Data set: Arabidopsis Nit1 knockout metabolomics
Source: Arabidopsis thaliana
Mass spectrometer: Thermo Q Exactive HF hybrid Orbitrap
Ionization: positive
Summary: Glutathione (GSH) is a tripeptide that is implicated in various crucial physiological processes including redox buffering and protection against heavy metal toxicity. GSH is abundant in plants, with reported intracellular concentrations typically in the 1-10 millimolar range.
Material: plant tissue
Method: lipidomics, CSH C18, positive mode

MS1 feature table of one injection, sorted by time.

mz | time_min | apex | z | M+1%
808.5498 | 6.89 | 4.3e5 | 1 | 66
638.6089 | 6.90 | 1.9e6 | 1 | 48
617.6027 | 6.90 | 4.2e5 | 1 | 39
214.1057 | 6.91 | 5.8e5 | - | -
424.7942 | 6.92 | 1.3e6 | 2 | 66
366.2644 | 6.93 | 1.7e6 | - | -
857.6284 | 6.93 | 1.1e6 | 1 | 60
682.6360 | 6.93 | 9.9e5 | 1 | 42
191.0707 | 6.93 | 5.7e5 | - | -
380.2801 | 6.93 | 4.3e5 | 1 | 17
850.6758 | 6.94 | 1.7e6 | 1 | 46
828.6940 | 6.94 | 1.2e6 | 1 | 53
656.6203 | 6.94 | 9.9e5 | 1 | 45
812.6187 | 6.94 | 7.6e5 | 1 | 48
704.6181 | 6.94 | 5.8e5 | 1 | 49
678.6022 | 6.94 | 5.8e5 | - | -
761.5916 | 6.94 | 5.2e5 | 1 | 60
756.6364 | 6.94 | 5.1e5 | 1 | 60
436.3426 | 6.94 | 7.3e5 | - | -
668.6198 | 6.95 | 6.7e5 | 1 | 55
690.6024 | 6.96 | 4.3e5 | 1 | 62
324.2173 | 6.96 | 2.5e6 | - | -
901.5491 | 6.96 | 2.5e6 | 1 | 66
413.2668 | 6.96 | 1.8e6 | 1 | 31
131.1630 | 6.96 | 1.6e6 | - | -
887.5697 | 6.96 | 1.3e6 | 1 | 58
411.7863 | 6.96 | 1.3e6 | 2 | 66
923.5310 | 6.96 | 5.7e5 | 1 | 50
242.1209 | 6.97 | 7.2e5 | - | -
659.5029 | 6.97 | 5.3e5 | - | -
214.1021 | 6.99 | 1.4e6 | - | -
603.5351 | 7.00 | 4.2e5 | 1 | 50
669.5442 | 7.02 | 3.3e6 | 1 | 46
188.0551 | 7.02 | 6.8e5 | - | -
664.5886 | 7.02 | 4.5e6 | 1 | 43
848.6166 | 7.02 | 3.3e6 | 1 | 49
163.1331 | 7.02 | 1.7e6 | - | -
648.5368 | 7.02 | 9.9e5 | 1 | 55
870.5988 | 7.02 | 9.3e5 | - | -
821.6805 | 7.02 | 8.9e5 | 1 | 64
769.4876 | 7.02 | 5.7e5 | 1 | 42
629.5524 | 7.02 | 4.9e5 | 1 | 46
907.7052 | 7.02 | 4.9e5 | - | -
1007.7175 | 7.02 | 4.5e5 | 1 | 72
816.7242 | 7.05 | 2.1e6 | - | -
494.5304 | 7.05 | 1.5e6 | 1 | 36
906.7014 | 7.05 | 7.2e5 | - | -
822.6002 | 7.07 | 4.3e6 | 1 | 58
868.6807 | 7.07 | 1.8e6 | 1 | 54
817.7276 | 7.07 | 1.2e6 | - | -
806.5345 | 7.07 | 1.2e6 | 1 | 48
887.5697 | 7.07 | 6.1e5 | 1 | 70
700.6473 | 7.07 | 4.5e5 | 1 | 48
880.6859 | 7.08 | 2.5e6 | 1 | 61
858.7042 | 7.08 | 1.6e6 | 1 | 58
844.5812 | 7.08 | 1.1e6 | 1 | 53
850.5947 | 7.08 | 5.1e5 | 1 | 51
679.6190 | 7.09 | 6.0e5 | 1 | 47
131.1630 | 7.11 | 1.5e6 | - | -
1024.7593 | 7.11 | 5.6e5 | 1 | 62
214.1090 | 7.11 | 4.3e5 | - | -
798.6408 | 7.12 | 2.6e6 | 1 | 60
789.6161 | 7.12 | 2.4e6 | 1 | 58
803.5966 | 7.12 | 1.8e6 | 1 | 54
746.6096 | 7.12 | 1.8e6 | - | -
749.6224 | 7.12 | 1.3e6 | 1 | 49
1031.7175 | 7.12 | 6.0e5 | 1 | 56
680.7038 | 7.15 | 9.5e5 | 1 | 45
226.9516 | 7.15 | 5.0e5 | - | -
747.6813 | 7.15 | 3.1e6 | 1 | 68
805.6845 | 7.15 | 2.6e6 | 1 | 59
131.1625 | 7.15 | 1.9e6 | - | -
765.6918 | 7.15 | 1.8e6 | 1 | 65
800.7290 | 7.15 | 1.5e6 | 1 | 66
615.5804 | 7.15 | 7.4e5 | 1 | 44
810.6781 | 7.15 | 4.9e5 | - | -
697.6292 | 7.15 | 4.2e5 | 1 | 57
845.6277 | 7.18 | 1.8e6 | 1 | 60
1057.7333 | 7.18 | 4.9e5 | 1 | 83
856.6810 | 7.18 | 4.2e5 | 1 | 63
470.4364 | 7.19 | 2.5e6 | 1 | 32
688.6228 | 7.19 | 6.8e5 | 1 | 41
448.8410 | 7.20 | 6.8e5 | - | -
214.0743 | 7.21 | 6.5e5 | - | -
247.1668 | 7.21 | 5.5e5 | - | -
787.6008 | 7.22 | 4.1e6 | 1 | 56
840.6730 | 7.22 | 2.0e6 | 1 | 72
666.6400 | 7.22 | 1.9e6 | 1 | 41
640.6239 | 7.22 | 1.9e6 | 1 | 39
704.6167 | 7.22 | 1.4e6 | - | -
810.6774 | 7.22 | 5.0e5 | 1 | 59
765.6164 | 7.23 | 1.4e6 | 1 | 67
852.6712 | 7.23 | 1.1e6 | 1 | 73
708.6509 | 7.23 | 1.0e6 | 1 | 56
678.6406 | 7.23 | 7.3e5 | - | -
909.5275 | 7.23 | 7.0e5 | - | -
652.6252 | 7.23 | 5.5e5 | - | -
897.6792 | 7.23 | 5.0e5 | - | -
593.2761 | 7.23 | 1.0e6 | 1 | 44
886.6531 | 7.23 | 7.2e5 | 1 | 74
872.1070 | 7.23 | 5.7e5 | 3 | 201
785.5545 | 7.23 | 5.3e5 | - | -
878.7144 | 7.25 | 9.7e5 | 1 | 61
872.0401 | 7.25 | 9.2e5 | 1 | 71
872.6558 | 7.26 | 4.4e6 | 1 | 28
812.5591 | 7.26 | 1.1e6 | 1 | 69
864.5222 | 7.26 | 7.6e5 | - | -
218.1470 | 7.26 | 4.7e6 | - | -
870.5663 | 7.26 | 1.3e6 | - | -
840.9563 | 7.26 | 1.2e6 | - | -
856.5498 | 7.26 | 1.2e6 | - | -
903.8960 | 7.26 | 1.1e6 | - | -
784.5484 | 7.26 | 8.0e5 | - | -
910.5310 | 7.26 | 6.4e5 | - | -
218.6422 | 7.26 | 4.2e5 | - | -
279.1509 | 7.27 | 4.7e5 | - | -
995.7787 | 7.28 | 6.3e5 | - | -
857.5524 | 7.28 | 9.1e5 | - | -
828.6928 | 7.29 | 1.8e6 | 1 | 52
978.7539 | 7.29 | 1.7e6 | 1 | 59
850.5982 | 7.29 | 1.4e6 | 1 | 55
809.5529 | 7.29 | 5.0e5 | - | -
425.8020 | 7.30 | 2.1e6 | 2 | 48
868.6446 | 7.30 | 8.4e5 | 1 | 68
575.5046 | 7.30 | 5.5e5 | - | -
620.5769 | 7.32 | 1.8e6 | 1 | 48
882.6448 | 7.32 | 9.8e5 | 1 | 66
747.6814 | 7.32 | 7.9e5 | 1 | 71
705.6208 | 7.32 | 7.4e5 | - | -
1004.7697 | 7.32 | 4.7e5 | 1 | 63
816.7240 | 7.32 | 4.6e5 | - | -
840.6465 | 7.33 | 1.1e6 | 1 | 58
302.1448 | 7.34 | 1.0e6 | 1 | 8
214.0804 | 7.34 | 1.4e6 | - | -
214.1019 | 7.34 | 1.1e6 | - | -
214.0744 | 7.34 | 6.3e5 | - | -
787.6013 | 7.35 | 3.2e6 | 1 | 63
898.7358 | 7.35 | 1.1e6 | 1 | 53
920.7171 | 7.35 | 9.5e5 | 1 | 51
721.5971 | 7.36 | 1.1e6 | 1 | 44
901.5484 | 7.36 | 8.1e5 | 1 | 65
836.6155 | 7.36 | 6.2e5 | 1 | 55
229.1225 | 7.36 | 4.8e5 | - | -
810.6783 | 7.36 | 4.3e5 | 1 | 57
815.6365 | 7.37 | 1.7e6 | - | -
530.5281 | 7.37 | 5.7e5 | 1 | 32
595.6510 | 7.38 | 9.8e5 | 1 | 42
214.1057 | 7.38 | 4.7e5 | - | -
814.6332 | 7.39 | 3.6e6 | - | -
749.6161 | 7.39 | 1.1e6 | - | -
608.5420 | 7.39 | 7.8e5 | - | -
859.6439 | 7.40 | 3.3e6 | 1 | 56
765.6180 | 7.40 | 1.0e6 | 1 | 56
814.6724 | 7.41 | 4.7e6 | 1 | 60
710.6668 | 7.41 | 4.5e6 | 1 | 49
397.3834 | 7.41 | 3.6e6 | 1 | 29
895.0313 | 7.41 | 1.3e6 | - | -
819.6268 | 7.41 | 9.1e5 | 1 | 57
208.0567 | 7.41 | 8.7e5 | - | -
883.2521 | 7.41 | 7.5e5 | - | -
861.2526 | 7.41 | 7.3e5 | - | -
208.5564 | 7.41 | 6.1e5 | - | -
848.6976 | 7.41 | 5.9e5 | - | -
395.3679 | 7.41 | 5.9e5 | - | -
816.6406 | 7.41 | 4.5e5 | - | -
208.0629 | 7.42 | 5.0e5 | - | -
208.3130 | 7.42 | 4.9e5 | - | -
218.1404 | 7.43 | 2.6e6 | - | -
218.1472 | 7.43 | 1.6e6 | - | -
894.0285 | 7.43 | 1.3e6 | - | -
884.2541 | 7.43 | 9.0e5 | 1 | 48
642.6044 | 7.43 | 8.4e5 | 1 | 45
409.3836 | 7.43 | 8.1e5 | - | -
404.7786 | 7.43 | 7.8e5 | 2 | 65
279.1528 | 7.43 | 7.3e5 | - | -
208.3069 | 7.43 | 6.8e5 | - | -
341.3205 | 7.43 | 6.6e5 | - | -
593.2770 | 7.43 | 6.3e5 | 1 | 28
635.5017 | 7.43 | 5.0e5 | - | -
162.1533 | 7.43 | 4.7e5 | - | -
217.1954 | 7.43 | 4.6e5 | - | -
191.1796 | 7.43 | 4.6e5 | - | -
856.5503 | 7.43 | 4.4e5 | - | -
217.8897 | 7.44 | 4.2e6 | 2 | 18
630.5982 | 7.44 | 2.7e6 | 1 | 55
217.8965 | 7.44 | 2.6e6 | 2 | 17
597.5458 | 7.44 | 1.5e6 | 1 | 52
341.3055 | 7.44 | 1.2e6 | 1 | 34
304.2097 | 7.44 | 7.9e5 | - | -
859.2524 | 7.44 | 7.7e5 | 1 | 86
162.1491 | 7.44 | 7.0e5 | - | -
808.5499 | 7.45 | 4.5e6 | 1 | 49
313.2740 | 7.45 | 1.6e6 | 1 | 24
909.5291 | 7.45 | 7.8e5 | 1 | 45
870.5680 | 7.45 | 4.5e5 | - | -
573.4888 | 7.45 | 5.5e5 | - | -
903.8790 | 7.45 | 4.7e5 | - | -
167.0341 | 7.45 | 4.4e5 | - | -
747.6816 | 7.46 | 6.5e5 | 1 | 73
674.6098 | 7.46 | 5.3e5 | - | -
657.5823 | 7.46 | 4.6e5 | - | -
784.6596 | 7.47 | 3.6e6 | 1 | 50
1000.7584 | 7.47 | 6.0e5 | 1 | 59
716.6410 | 7.47 | 1.8e6 | 1 | 62
163.1331 | 7.48 | 1.9e6 | - | -
1026.7750 | 7.49 | 1.0e6 | 1 | 52
721.5965 | 7.49 | 3.0e6 | 1 | 52
870.6961 | 7.49 | 1.8e6 | 1 | 58
640.5885 | 7.49 | 9.9e5 | 1 | 38
789.6155 | 7.49 | 6.5e5 | 1 | 48
575.5048 | 7.49 | 5.8e5 | 1 | 46
247.1669 | 7.51 | 6.7e5 | - | -
645.5437 | 7.51 | 5.5e5 | 1 | 56
131.1626 | 7.53 | 1.9e6 | - | -
666.6048 | 7.53 | 8.9e5 | 1 | 51
671.5599 | 7.53 | 7.7e5 | 1 | 36
620.5775 | 7.54 | 3.0e6 | 1 | 47
647.4602 | 7.54 | 1.1e6 | 1 | 50
714.6385 | 7.54 | 6.6e5 | 1 | 51
692.6567 | 7.55 | 9.6e5 | 1 | 51
646.5930 | 7.55 | 5.5e5 | 1 | 43
680.5989 | 7.56 | 1.6e6 | 1 | 54
802.6329 | 7.56 | 6.5e5 | 1 | 41
688.6229 | 7.57 | 4.9e6 | 1 | 46
209.0811 | 7.57 | 8.2e5 | 1 | 13
191.0707 | 7.57 | 6.7e5 | - | -
132.1385 | 7.57 | 4.6e5 | - | -
436.3425 | 7.57 | 4.4e5 | - | -
413.2668 | 7.57 | 1.8e6 | 1 | 28
878.7074 | 7.57 | 1.1e6 | 1 | 54
744.5939 | 7.57 | 8.4e5 | 1 | 75
856.7259 | 7.57 | 7.5e5 | 1 | 59
684.6516 | 7.60 | 1.2e6 | 1 | 47
780.6303 | 7.60 | 9.5e5 | - | -
226.9516 | 7.60 | 4.9e5 | - | -
706.6338 | 7.61 | 8.4e5 | 1 | 57
302.1449 | 7.62 | 1.2e6 | - | -
781.6337 | 7.62 | 6.4e5 | - | -
847.6439 | 7.64 | 3.1e6 | 1 | 51
671.5599 | 7.64 | 6.4e5 | 1 | 41
414.3038 | 7.64 | 5.2e5 | - | -
876.6474 | 7.64 | 4.6e5 | 1 | 46
842.6886 | 7.65 | 3.5e6 | 1 | 51
822.6232 | 7.65 | 1.5e6 | 1 | 54
854.6624 | 7.65 | 1.4e6 | 1 | 45
666.6047 | 7.65 | 9.0e5 | 1 | 64
826.5976 | 7.65 | 7.5e5 | - | -
425.3786 | 7.65 | 6.8e5 | - | -
908.7359 | 7.65 | 6.0e5 | 1 | 61
670.6147 | 7.65 | 5.7e5 | 1 | 48
383.3678 | 7.65 | 5.4e5 | 1 | 29
653.5881 | 7.65 | 4.2e5 | - | -
413.8018 | 7.68 | 8.2e5 | 1 | 23
716.6409 | 7.68 | 7.8e5 | 1 | 40
772.2737 | 7.68 | 6.4e5 | 1 | 71
795.6772 | 7.68 | 5.2e5 | - | -
1000.7585 | 7.68 | 5.1e5 | 1 | 81
549.4886 | 7.68 | 4.2e5 | - | -
854.6909 | 7.69 | 2.0e6 | 1 | 61
732.6670 | 7.69 | 2.0e6 | 1 | 56
192.1631 | 7.69 | 1.5e6 | 2 | 17
192.1688 | 7.69 | 9.8e5 | - | -
192.4195 | 7.69 | 5.6e5 | - | -
899.6068 | 7.69 | 5.5e5 | 1 | 78
151.0756 | 7.69 | 2.8e6 | 1 | 13
789.5945 | 7.69 | 1.4e6 | 1 | 46
192.4139 | 7.69 | 8.9e5 | - | -
859.6439 | 7.69 | 8.2e5 | 1 | 69
767.6565 | 7.69 | 7.3e5 | - | -
550.4181 | 7.69 | 5.4e5 | 1 | 53
207.1584 | 7.69 | 5.3e5 | - | -
191.1070 | 7.69 | 4.8e5 | - | -
522.5616 | 7.72 | 2.8e6 | 1 | 42
886.7359 | 7.72 | 2.6e6 | 1 | 52
908.7174 | 7.72 | 1.9e6 | 1 | 67
766.6525 | 7.72 | 1.4e6 | - | -
816.7231 | 7.72 | 7.8e5 | 1 | 52
546.5259 | 7.72 | 7.4e5 | 1 | 42
479.3930 | 7.72 | 6.9e5 | - | -
407.3679 | 7.72 | 6.9e5 | 1 | 22
177.1642 | 7.72 | 5.7e5 | - | -
397.3835 | 7.72 | 5.7e5 | 1 | 24
395.3678 | 7.72 | 5.5e5 | 1 | 24
532.4407 | 7.72 | 5.4e5 | - | -
425.8019 | 7.72 | 5.3e5 | 2 | 74
769.4888 | 7.72 | 5.1e5 | 1 | 68
751.7130 | 7.72 | 4.2e5 | 1 | 58
194.1213 | 7.72 | 4.2e5 | - | -
892.2445 | 7.72 | 1.4e6 | 1 | 73
882.0286 | 7.72 | 1.3e6 | 2 | 134
209.0811 | 7.72 | 9.1e5 | - | -
872.6183 | 7.72 | 8.2e5 | 1 | 78
191.0706 | 7.72 | 7.0e5 | - | -
129.1024 | 7.72 | 5.0e5 | - | -
772.6142 | 7.72 | 4.7e5 | - | -
896.6724 | 7.72 | 4.6e5 | 1 | 58
630.5983 | 7.74 | 3.0e6 | 1 | 47
448.8411 | 7.74 | 1.0e6 | 2 | 56
653.5642 | 7.74 | 1.5e6 | 1 | 53
895.0367 | 7.74 | 1.2e6 | 2 | 138
628.5887 | 7.74 | 8.1e5 | 1 | 45
162.1491 | 7.74 | 7.2e5 | - | -
750.6302 | 7.74 | 7.1e5 | - | -
669.5378 | 7.74 | 5.2e5 | 1 | 36
593.5510 | 7.74 | 4.8e5 | 1 | 51
634.5472 | 7.75 | 5.4e5 | - | -
633.5440 | 7.77 | 9.1e5 | - | -
226.9516 | 7.78 | 5.0e5 | - | -
163.1331 | 7.79 | 1.6e6 | - | -
646.5934 | 7.79 | 6.9e5 | 1 | 52
317.1154 | 7.79 | 4.2e5 | - | -
214.1019 | 7.80 | 1.4e6 | - | -
800.7291 | 7.80 | 5.1e5 | - | -
784.5501 | 7.81 | 4.7e6 | 1 | 45
835.6438 | 7.81 | 3.5e6 | 1 | 51
413.2668 | 7.81 | 2.6e6 | 1 | 27
830.6887 | 7.81 | 2.3e6 | 1 | 58
392.7785 | 7.81 | 1.1e6 | 2 | 38
784.6604 | 7.81 | 1.0e6 | 1 | 50
722.6461 | 7.81 | 9.4e5 | 1 | 43
821.6281 | 7.81 | 9.1e5 | 1 | 56
395.3677 | 7.81 | 8.4e5 | 1 | 31
789.6162 | 7.81 | 6.7e5 | 1 | 59
1164.8405 | 7.81 | 6.3e5 | 1 | 64
749.6235 | 7.81 | 5.9e5 | - | -
816.6733 | 7.81 | 5.8e5 | 1 | 60
1186.8212 | 7.81 | 4.7e5 | 1 | 68
425.3784 | 7.81 | 4.4e5 | 1 | 36
436.3426 | 7.81 | 4.4e5 | 1 | 31
216.9231 | 7.81 | 4.2e5 | - | -
775.6798 | 7.82 | 3.0e6 | 1 | 62
131.1626 | 7.82 | 2.0e6 | - | -
771.7278 | 7.83 | 8.0e5 | - | -
214.0803 | 7.85 | 1.8e6 | - | -
214.1056 | 7.85 | 5.8e5 | - | -
770.7244 | 7.86 | 1.6e6 | - | -
782.6457 | 7.86 | 1.2e6 | 1 | 72
735.6881 | 7.86 | 5.2e5 | - | -
753.6978 | 7.86 | 4.2e5 | 1 | 74
397.3834 | 7.87 | 3.9e6 | 1 | 32
690.6386 | 7.87 | 2.1e6 | 1 | 52
1002.7745 | 7.87 | 1.0e6 | 1 | 67
575.5044 | 7.87 | 7.4e5 | 1 | 40
632.5987 | 7.87 | 6.1e5 | 1 | 65
813.6226 | 7.87 | 5.8e5 | - | -
425.2902 | 7.87 | 5.1e5 | 1 | 12
1007.7302 | 7.87 | 4.2e5 | 1 | 66
854.6652 | 7.88 | 1.2e6 | 1 | 65
214.0743 | 7.88 | 6.1e5 | - | -
710.6668 | 7.89 | 3.5e6 | 1 | 49
680.6566 | 7.89 | 2.0e6 | 1 | 51
131.1630 | 7.89 | 1.8e6 | - | -
597.4888 | 7.89 | 1.2e6 | 1 | 47
595.4731 | 7.89 | 1.2e6 | 1 | 45
747.6085 | 7.89 | 7.9e5 | 1 | 52
586.5932 | 7.89 | 5.6e5 | 1 | 44
702.6385 | 7.89 | 5.5e5 | 1 | 43
1032.8415 | 7.89 | 4.4e5 | 1 | 84
846.6968 | 7.89 | 4.4e5 | 1 | 57
896.6745 | 7.90 | 6.0e5 | 1 | 57
214.1014 | 7.93 | 1.4e6 | - | -
784.6615 | 7.93 | 1.2e6 | 1 | 60
909.3649 | 7.93 | 6.1e5 | - | -
957.2725 | 7.94 | 2.3e6 | 1 | 86
226.5610 | 7.94 | 2.0e6 | 1 | 11
226.8110 | 7.94 | 1.8e6 | - | -
227.0606 | 7.94 | 1.6e6 | 2 | 26
732.6485 | 7.94 | 1.6e6 | 1 | 44
226.5682 | 7.94 | 1.2e6 | - | -
226.8183 | 7.94 | 1.0e6 | 2 | 47
227.3105 | 7.94 | 9.4e5 | - | -
892.2385 | 7.94 | 8.2e5 | 1 | 54
891.2382 | 7.94 | 6.6e5 | - | -
933.2724 | 7.94 | 1.6e6 | 1 | 84
227.0678 | 7.94 | 9.2e5 | 2 | 25
789.6181 | 7.94 | 7.0e5 | 1 | 70
212.0746 | 7.94 | 5.6e5 | - | -
976.3381 | 7.94 | 5.4e5 | 1 | 98
494.5302 | 7.94 | 4.2e5 | - | -
413.2667 | 7.99 | 2.1e6 | 1 | 25
842.6650 | 7.99 | 1.6e6 | 1 | 50
209.0811 | 7.99 | 8.6e5 | 1 | 17
864.6470 | 7.99 | 5.3e5 | 1 | 45
317.1152 | 7.99 | 4.7e5 | - | -
226.9516 | 7.99 | 4.6e5 | - | -
636.5726 | 8.00 | 5.3e5 | 1 | 49
131.1625 | 8.01 | 2.1e6 | - | -
922.7331 | 8.01 | 2.2e6 | 1 | 55
900.7512 | 8.03 | 1.7e6 | 1 | 62
558.5593 | 8.03 | 8.2e5 | 1 | 32
878.5206 | 8.03 | 6.1e5 | 2 | 168
637.6981 | 8.03 | 4.3e5 | 1 | 31
623.6824 | 8.03 | 1.4e6 | 1 | 46
867.6482 | 8.03 | 5.4e5 | 1 | 58
784.6615 | 8.03 | 4.9e5 | 1 | 74
862.6934 | 8.04 | 1.5e6 | 1 | 70
884.7351 | 8.08 | 4.8e5 | - | -
1196.3237 | 8.08 | 4.5e5 | - | -
1022.7887 | 8.08 | 4.5e5 | - | -
625.5774 | 8.08 | 4.8e6 | 1 | 44
